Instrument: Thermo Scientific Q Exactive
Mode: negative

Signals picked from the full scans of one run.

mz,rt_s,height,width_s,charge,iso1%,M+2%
294.179,954,1.2e5,145,-,-,-
96.939,954,4.1e5,4,-,-,-
134.895,954,2.0e5,14,-,-,-
89.024,954,3.8e5,1,-,-,-
97.000,955,4.0e5,2,-,-,-
78.981,955,1.5e5,9,-,-,-
293.176,956,6.7e5,161,-,-,-
138.020,956,4.5e5,5,-,-,-
78.936,956,1.5e5,13,-,-,-
96.939,957,3.7e5,2,-,-,-
97.001,957,3.8e5,2,-,-,-
138.020,958,4.3e5,5,-,-,-
96.938,958,3.7e5,1,-,-,-
117.019,958,1.3e5,129,-,-,-
96.999,959,4.0e5,2,-,-,-
78.981,959,1.4e5,2,-,-,-
96.939,959,4.0e5,1,-,-,-
96.939,961,4.2e5,5,-,-,-
140.964,962,8.0e5,2,-,-,-
306.076,962,4.1e5,151,-,-,-
263.475,962,1.1e5,46,-,-,-
426.022,965,2.2e5,61,-,-,-
140.963,968,8.8e5,6,-,-,-
505.987,968,8.4e5,52,-,-,-
611.144,968,3.6e5,47,-,-,-
96.939,969,5.4e5,5,-,-,-
97.000,970,5.0e5,9,-,-,-
96.999,972,4.2e5,5,-,-,-
235.953,972,1.0e5,16,-,-,-
202.025,972,1.9e5,125,-,-,-
278.000,973,1.4e5,10,-,-,-
96.939,973,6.1e5,4,-,-,-
358.869,974,1.1e5,39,-,-,-
115.003,974,2.7e5,21,-,-,-
134.894,974,2.2e5,12,-,-,-
78.981,974,2.0e5,7,-,-,-
506.991,974,1.1e5,31,-,-,-
101.024,974,2.7e5,17,-,-,-
92.975,974,2.6e5,47,-,-,-
482.960,974,1.1e5,37,-,-,-
97.000,975,5.6e5,4,-,-,-
115.076,975,1.8e5,1,-,-,-
198.917,976,4.0e5,46,-,-,-
140.964,976,6.5e5,7,-,-,-
156.997,976,1.3e5,34,-,-,-
96.999,977,5.7e5,3,-,-,-
242.080,977,4.0e5,74,-,-,-
521.982,977,1.9e5,33,1,16,-
87.009,977,2.5e5,8,-,-,-
92.975,977,2.5e5,3,-,-,-
96.939,977,6.3e5,6,-,-,-
98.024,977,3.6e5,46,-,-,-
96.998,977,1.3e5,3,-,-,-
336.887,978,3.0e5,66,-,-,-
87.009,978,2.5e5,3,-,-,-
168.043,978,2.3e5,70,-,-,-
195.051,979,2.5e5,33,-,-,-
238.981,979,1.3e5,46,-,-,-
89.024,979,4.6e5,121,-,-,-
98.974,979,3.8e5,68,-,-,-
115.003,979,2.7e5,5,-,-,-
78.981,979,2.2e5,4,-,-,-
80.963,979,1.2e5,45,-,-,-
166.014,979,2.0e5,48,-,-,-
85.029,979,1.4e5,9,-,-,-
141.071,980,4.9e5,4,-,-,-
190.936,980,2.9e5,3,-,-,-
92.975,980,2.7e5,2,-,-,-
191.106,980,2.4e5,4,-,-,-
78.937,980,2.1e5,3,-,-,-
456.846,980,1.6e5,40,-,-,-
442.016,980,1.2e5,40,-,-,-
576.805,981,1.2e5,27,-,-,-
190.934,981,3.1e5,2,-,-,-
147.030,981,1.8e5,11,-,-,-
141.070,982,5.7e5,9,-,-,-
122.033,982,1.7e5,72,-,-,-
115.003,982,2.5e5,14,-,-,-
101.061,984,2.0e5,30,-,-,-
87.009,985,3.0e5,5,-,-,-
98.024,986,3.7e5,10,-,-,-
191.103,986,3.1e5,3,-,-,-
78.981,986,2.1e5,3,-,-,-
87.009,986,2.7e5,2,-,-,-
97.000,987,6.1e5,4,-,-,-
87.009,988,2.8e5,2,-,-,-
412.882,989,1.9e5,33,-,-,-
292.923,989,2.6e5,33,-,-,-
203.023,989,2.5e5,128,-,-,-
147.030,989,1.8e5,46,-,-,-
158.925,989,1.3e5,38,-,-,-
78.981,990,1.9e5,2,-,-,-
112.012,990,1.6e5,55,1,16,-
140.961,990,1.2e5,2,-,-,-
129.019,990,2.2e5,58,-,-,-
85.029,990,1.8e5,25,-,-,-
97.001,991,5.0e5,3,-,-,-
141.071,991,4.3e5,10,-,-,-
196.894,991,2.2e5,38,-,-,-
314.905,991,4.3e5,51,-,-,-
434.864,991,1.6e5,49,-,-,-
96.939,992,5.7e5,6,-,-,-
198.983,992,2.6e5,113,-,-,-
159.965,992,1.7e5,58,-,-,-
78.936,994,1.9e5,4,-,-,-
193.023,994,4.3e5,56,-,-,-
190.936,994,3.4e5,7,-,-,-
173.009,995,2.7e5,58,-,-,-
115.003,995,2.0e5,5,-,-,-
96.939,996,5.3e5,2,-,-,-
141.069,997,3.5e5,4,-,-,-
87.009,997,2.9e5,5,-,-,-
116.071,997,7.5e5,93,-,-,-
191.105,998,3.4e5,14,-,-,-
190.937,998,2.0e5,3,-,-,-
97.000,998,5.2e5,3,-,-,-
191.101,998,2.0e5,2,-,-,-
105.038,999,5.5e5,12,-,-,-
190.936,999,3.1e5,3,-,-,-
96.939,999,4.9e5,2,-,-,-
131.034,999,1.3e5,4,-,-,-
143.107,1000,2.5e5,8,-,-,-
78.981,1001,1.7e5,5,-,-,-
96.938,1001,3.5e5,1,-,-,-
140.962,1001,2.7e5,2,-,-,-
92.975,1002,2.6e5,10,-,-,-
97.000,1002,4.8e5,4,-,-,-
141.070,1002,3.9e5,8,-,-,-
143.107,1002,2.6e5,5,-,-,-
78.981,1003,1.6e5,4,-,-,-
96.939,1003,4.6e5,3,-,-,-
97.000,1004,4.4e5,5,-,-,-
96.940,1004,3.4e5,2,-,-,-
96.999,1005,4.0e5,1,-,-,-
190.936,1006,2.6e5,1,-,-,-
78.937,1006,1.5e5,1,-,-,-
229.059,1006,1.1e5,27,-,-,-
96.939,1006,4.2e5,3,-,-,-
85.029,1006,1.6e5,34,-,-,-
251.041,1006,1.5e5,32,-,-,-
213.085,1007,2.9e5,33,-,-,-
115.003,1007,1.8e5,34,-,-,-
92.975,1007,2.3e5,4,-,-,-
143.107,1008,2.4e5,2,-,-,-
140.962,1008,2.6e5,3,-,-,-
132.086,1009,3.3e5,34,-,-,-
96.939,1009,3.8e5,1,-,-,-
134.894,1009,2.7e5,50,-,-,-
119.035,1009,1.3e5,137,-,-,-
131.035,1009,1.2e5,6,-,-,-
92.975,1010,2.4e5,8,-,-,-
96.999,1010,4.0e5,4,-,-,-
141.070,1010,3.5e5,4,-,-,-
191.102,1010,2.6e5,4,-,-,-
78.981,1010,1.4e5,9,-,-,-
105.038,1011,5.4e5,5,-,-,-
78.936,1012,1.3e5,7,-,-,-
190.934,1012,2.5e5,8,-,-,-
131.090,1012,1.1e5,141,-,-,-
96.939,1013,3.8e5,5,-,-,-
129.055,1013,2.2e5,124,-,-,-
97.000,1013,3.9e5,7,-,-,-
96.940,1013,2.4e5,2,-,-,-
101.061,1013,2.2e5,54,-,-,-
140.961,1014,1.9e5,4,-,-,-
131.035,1015,1.1e5,2,-,-,-
143.107,1016,2.6e5,9,-,-,-
96.939,1018,3.4e5,2,-,-,-
115.040,1018,4.8e5,148,-,-,-
87.009,1018,2.5e5,13,-,-,-
141.071,1019,3.0e5,4,-,-,-
78.981,1019,1.1e5,2,-,-,-
140.963,1020,3.0e5,9,-,-,-
115.076,1020,1.9e5,1,-,-,-
131.034,1022,1.1e5,4,-,-,-
87.009,1022,2.4e5,2,-,-,-
96.939,1022,3.3e5,8,-,-,-
143.107,1022,2.7e5,7,-,-,-
190.935,1022,2.5e5,10,-,-,-
87.009,1024,2.4e5,11,-,-,-
92.975,1024,2.1e5,12,-,-,-
96.999,1024,2.9e5,5,-,-,-
141.069,1024,2.7e5,5,-,-,-
191.102,1024,2.3e5,5,-,-,-
154.947,1025,1.4e5,15,-,-,-
115.076,1026,2.2e5,10,-,-,-
122.033,1026,1.6e5,30,-,-,-
97.000,1027,3.0e5,6,-,-,-
191.105,1027,2.0e5,4,-,-,-
96.939,1028,3.0e5,12,-,-,-
140.963,1028,2.7e5,4,-,-,-
190.935,1028,2.1e5,12,-,-,-
141.068,1028,1.2e5,2,-,-,-
190.938,1029,1.3e5,2,-,-,-
141.070,1031,2.7e5,9,-,-,-
96.940,1031,1.2e5,2,-,-,-
140.965,1031,1.2e5,1,-,-,-
191.102,1032,1.5e5,9,-,-,-
96.999,1032,2.7e5,9,-,-,-
92.975,1032,2.2e5,29,-,-,-
